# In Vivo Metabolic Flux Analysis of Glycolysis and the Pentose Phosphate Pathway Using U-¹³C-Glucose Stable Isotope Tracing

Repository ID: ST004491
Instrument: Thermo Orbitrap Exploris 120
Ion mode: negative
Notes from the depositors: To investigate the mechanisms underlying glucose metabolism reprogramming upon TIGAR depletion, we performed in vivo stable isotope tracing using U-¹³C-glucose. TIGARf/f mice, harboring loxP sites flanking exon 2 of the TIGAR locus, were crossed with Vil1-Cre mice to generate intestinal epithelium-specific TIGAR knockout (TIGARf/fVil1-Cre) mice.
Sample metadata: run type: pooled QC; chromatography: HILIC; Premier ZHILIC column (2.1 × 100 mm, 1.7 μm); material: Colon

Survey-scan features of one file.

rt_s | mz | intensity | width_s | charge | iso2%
223 | 328.901 | 3.5e5 | 6 | - | -
224 | 156.994 | 1.5e6 | 4 | - | -
224 | 884.763 | 5.2e5 | 10 | - | -
224 | 506.888 | 3.4e5 | 14 | - | -
224 | 158.995 | 8.0e5 | 2 | - | -
224 | 156.995 | 5.6e5 | 2 | - | -
224 | 156.997 | 3.3e5 | 2 | - | -
224 | 784.788 | 8.3e5 | 13 | - | -
224 | 310.934 | 4.4e5 | 13 | - | -
225 | 332.953 | 3.0e5 | 11 | - | -
225 | 141.017 | 2.0e6 | 1 | - | -
225 | 529.905 | 9.3e5 | 11 | - | -
225 | 980.742 | 5.0e5 | 9 | - | -
225 | 982.740 | 3.4e5 | 9 | - | -
225 | 728.879 | 3.0e5 | 6 | - | -
226 | 588.834 | 5.3e5 | 15 | - | -
226 | 786.786 | 4.3e5 | 12 | 1 | 32
226 | 630.902 | 4.1e5 | 7 | - | -
226 | 89.024 | 1.9e6 | 2 | - | -
226 | 434.948 | 6.7e5 | 11 | 1 | -
226 | 882.765 | 6.2e5 | 11 | - | -
226 | 532.925 | 3.7e5 | 11 | - | -
227 | 336.971 | 8.6e5 | 8 | - | -
227 | 419.064 | 3.6e5 | 3 | 1 | -
227 | 158.989 | 1.9e6 | 3 | - | -
227 | 686.811 | 7.9e5 | 14 | - | -
227 | 89.024 | 2.4e6 | 2 | - | -
227 | 195.044 | 4.0e5 | 2 | - | -
228 | 238.994 | 4.9e5 | 8 | - | -
228 | 141.017 | 2.3e6 | 4 | 1 | -
228 | 205.072 | 5.5e5 | 4 | - | -
228 | 217.003 | 1.2e6 | 4 | - | -
229 | 115.051 | 2.7e5 | 3 | - | -
230 | 234.976 | 2.1e6 | 8 | - | -
231 | 119.017 | 3.4e5 | 4 | - | -
231 | 191.984 | 3.3e5 | 9 | - | -
231 | 211.082 | 4.5e5 | 3 | - | -
231 | 102.056 | 4.9e5 | 3 | - | -
231 | 221.031 | 4.5e5 | 6 | 1 | 35
232 | 234.976 | 2.2e6 | 1 | - | -
232 | 208.119 | 2.0e6 | 7 | 1 | -
232 | 201.124 | 8.8e5 | 3 | 1 | -
233 | 242.044 | 1.1e6 | 3 | 1 | -
233 | 173.057 | 7.2e5 | 3 | 1 | -
233 | 119.017 | 3.8e5 | 2 | - | -
233 | 234.976 | 2.2e6 | 3 | 1 | -
233 | 396.218 | 3.7e5 | 11 | - | -
233 | 204.124 | 5.2e5 | 10 | - | -
234 | 166.029 | 1.9e6 | 2 | 1 | 5
234 | 180.059 | 4.4e5 | 1 | - | -
234 | 124.007 | 4.0e5 | 3 | - | -
235 | 87.009 | 4.6e5 | 4 | - | -
235 | 116.929 | 2.7e5 | 4 | - | -
235 | 99.009 | 3.0e5 | 3 | - | -
235 | 158.939 | 2.7e5 | 1 | - | -
235 | 168.989 | 3.8e5 | 15 | - | -
235 | 350.109 | 1.2e6 | 6 | 1 | -
235 | 129.019 | 1.1e6 | 6 | 1 | -
235 | 146.082 | 7.9e5 | 1 | - | -
236 | 236.971 | 9.0e5 | 17 | - | -
236 | 75.009 | 6.6e5 | 2 | - | -
236 | 154.947 | 3.4e5 | 8 | - | -
236 | 75.009 | 8.8e5 | 2 | - | -
236 | 300.039 | 1.0e6 | 4 | 1 | 5
236 | 99.009 | 5.9e5 | 1 | - | -
236 | 119.017 | 3.0e5 | 2 | - | -
236 | 161.046 | 1.7e6 | 2 | - | -
236 | 87.009 | 5.2e5 | 7 | - | -
237 | 145.014 | 4.1e5 | 4 | - | -
237 | 185.076 | 2.6e5 | 2 | - | -
237 | 105.019 | 2.2e6 | 5 | 1 | -
237 | 146.082 | 1.8e6 | 2 | 1 | -
237 | 217.003 | 1.3e6 | 12 | 1 | -
237 | 75.009 | 1.1e6 | 1 | - | -
237 | 220.119 | 5.5e5 | 3 | 1 | -
237 | 130.051 | 9.4e5 | 1 | - | -
237 | 199.001 | 3.3e5 | 3 | - | -
238 | 142.999 | 1.0e6 | 4 | 1 | -
238 | 181.060 | 5.2e5 | 6 | - | -
238 | 73.029 | 3.1e5 | 13 | - | -
238 | 161.046 | 2.0e6 | 2 | 1 | -
238 | 135.030 | 7.6e5 | 1 | - | -
238 | 173.009 | 6.5e5 | 3 | - | -
238 | 116.929 | 4.7e5 | 4 | - | -
238 | 179.061 | 3.2e5 | 5 | - | -
238 | 163.025 | 2.7e5 | 5 | - | -
238 | 130.051 | 1.6e6 | 2 | 1 | -
238 | 124.015 | 7.6e5 | 1 | - | -
238 | 143.035 | 7.5e5 | 6 | 1 | -
238 | 158.939 | 4.3e5 | 4 | - | -
238 | 191.984 | 3.6e5 | 3 | 1 | -
239 | 179.051 | 3.2e5 | 4 | - | -
239 | 105.019 | 2.2e6 | 2 | - | -
239 | 75.009 | 1.3e6 | 2 | - | -
239 | 145.014 | 2.3e6 | 1 | - | -
239 | 103.004 | 7.7e5 | 5 | 1 | -
239 | 99.009 | 7.3e5 | 3 | - | -
239 | 79.957 | 6.5e5 | 1 | - | -
239 | 173.093 | 5.0e5 | 3 | 1 | -
239 | 221.984 | 4.2e5 | 2 | - | -
